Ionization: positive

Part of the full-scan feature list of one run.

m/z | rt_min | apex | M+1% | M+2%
102.070 | 16.10 | 1.0e1 | - | -
524.518 | 16.11 | 2.8e1 | - | -
534.497 | 16.11 | 2.6e1 | - | -
569.591 | 16.11 | 2.3e1 | - | -
339.339 | 16.11 | 1.8e1 | - | -
514.540 | 16.11 | 1.6e1 | - | -
663.655 | 16.11 | 1.3e1 | - | -
589.538 | 16.11 | 1.0e1 | - | -
171.149 | 16.11 | 8.1e0 | - | -
159.976 | 16.11 | 5.1e0 | - | -
634.630 | 16.12 | 2.6e1 | - | -
607.605 | 16.12 | 1.8e1 | - | -
633.623 | 16.12 | 1.7e1 | - | -
532.488 | 16.12 | 1.2e1 | - | -
101.507 | 16.12 | 1.0e1 | - | -
124.086 | 16.12 | 9.2e0 | - | -
552.546 | 16.13 | 4.2e1 | - | -
590.562 | 16.13 | 3.3e1 | - | -
567.574 | 16.13 | 2.0e1 | - | -
674.668 | 16.13 | 1.3e1 | - | -
399.304 | 16.13 | 1.3e1 | - | -
601.549 | 16.13 | 1.3e1 | - | -
603.565 | 16.13 | 1.2e1 | - | -
521.485 | 16.13 | 7.1e0 | - | -
507.468 | 16.13 | 6.1e0 | - | -
609.625 | 16.13 | 1.7e1 | - | -
563.529 | 16.13 | 1.5e1 | - | -
241.885 | 16.14 | 2.4e1 | - | -
533.493 | 16.14 | 8.1e0 | - | -
100.959 | 16.14 | 7.7e0 | - | -
566.563 | 16.15 | 4.0e1 | - | -
538.528 | 16.15 | 3.9e1 | - | -
592.577 | 16.15 | 3.5e1 | - | -
186.977 | 16.15 | 2.8e1 | - | -
158.962 | 16.15 | 1.4e1 | - | -
518.457 | 16.15 | 1.0e1 | - | -
632.615 | 16.16 | 3.0e1 | - | -
562.529 | 16.16 | 2.8e1 | - | -
602.559 | 16.16 | 2.4e1 | - | -
284.913 | 16.16 | 1.9e1 | - | -
583.594 | 16.16 | 1.6e1 | - | -
223.992 | 16.17 | 4.0e1 | - | -
310.315 | 16.17 | 2.7e1 | - | -
558.503 | 16.17 | 1.0e1 | - | -
100.955 | 16.17 | 7.1e0 | - | -
524.524 | 16.18 | 2.6e1 | - | -
715.183 | 16.18 | 1.4e1 | - | -
147.939 | 16.18 | 8.1e0 | - | -
522.500 | 16.18 | 1.9e1 | - | -
692.711 | 16.18 | 1.0e1 | - | -
146.985 | 16.19 | 4.3e1 | - | -
582.599 | 16.19 | 3.1e1 | - | -
576.544 | 16.19 | 3.0e1 | - | -
508.479 | 16.19 | 1.9e1 | - | -
619.596 | 16.19 | 1.7e1 | - | -
136.021 | 16.19 | 1.5e1 | - | -
645.608 | 16.19 | 1.3e1 | - | -
407.323 | 16.19 | 8.1e0 | - | -
667.696 | 16.19 | 8.1e0 | - | -
515.436 | 16.19 | 8.1e0 | - | -
644.608 | 16.20 | 1.8e1 | - | -
635.637 | 16.20 | 1.6e1 | - | -
633.617 | 16.20 | 1.6e1 | - | -
112.085 | 16.20 | 1.6e1 | - | -
578.557 | 16.21 | 3.9e1 | - | -
241.888 | 16.21 | 2.3e1 | - | -
676.662 | 16.21 | 1.5e1 | - | -
384.352 | 16.21 | 1.2e1 | - | -
514.529 | 16.21 | 1.2e1 | - | -
228.201 | 16.21 | 8.1e0 | - | -
112.976 | 16.21 | 5.5e0 | - | -
604.582 | 16.22 | 3.0e1 | - | -
643.583 | 16.22 | 1.8e1 | - | -
707.498 | 16.22 | 1.5e1 | - | -
684.637 | 16.22 | 1.5e1 | - | -
355.262 | 16.22 | 9.1e0 | - | -
566.569 | 16.23 | 3.9e1 | - | -
595.602 | 16.23 | 2.0e1 | - | -
124.089 | 16.23 | 1.5e1 | - | -
713.675 | 16.23 | 1.0e1 | - | -
102.089 | 16.23 | 1.0e1 | - | -
110.522 | 16.23 | 7.3e0 | - | -
137.972 | 16.23 | 6.1e0 | - | -
182.192 | 16.24 | 2.5e1 | - | -
112.517 | 16.24 | 2.2e1 | - | -
628.573 | 16.24 | 1.6e1 | - | -
532.478 | 16.24 | 1.2e1 | - | -
102.073 | 16.24 | 1.2e1 | - | -
589.566 | 16.24 | 8.1e0 | - | -
710.650 | 16.24 | 6.1e0 | - | -
146.980 | 16.24 | 4.3e1 | - | -
590.564 | 16.24 | 2.5e1 | - | -
686.660 | 16.24 | 1.3e1 | - | -
115.962 | 16.24 | 9.1e0 | - | -
608.609 | 16.25 | 3.5e1 | - | -
140.994 | 16.25 | 3.4e1 | - | -
630.608 | 16.25 | 2.8e1 | - | -
406.331 | 16.25 | 2.6e1 | - | -
113.013 | 16.25 | 2.0e1 | - | -
101.010 | 16.25 | 1.8e1 | - | -
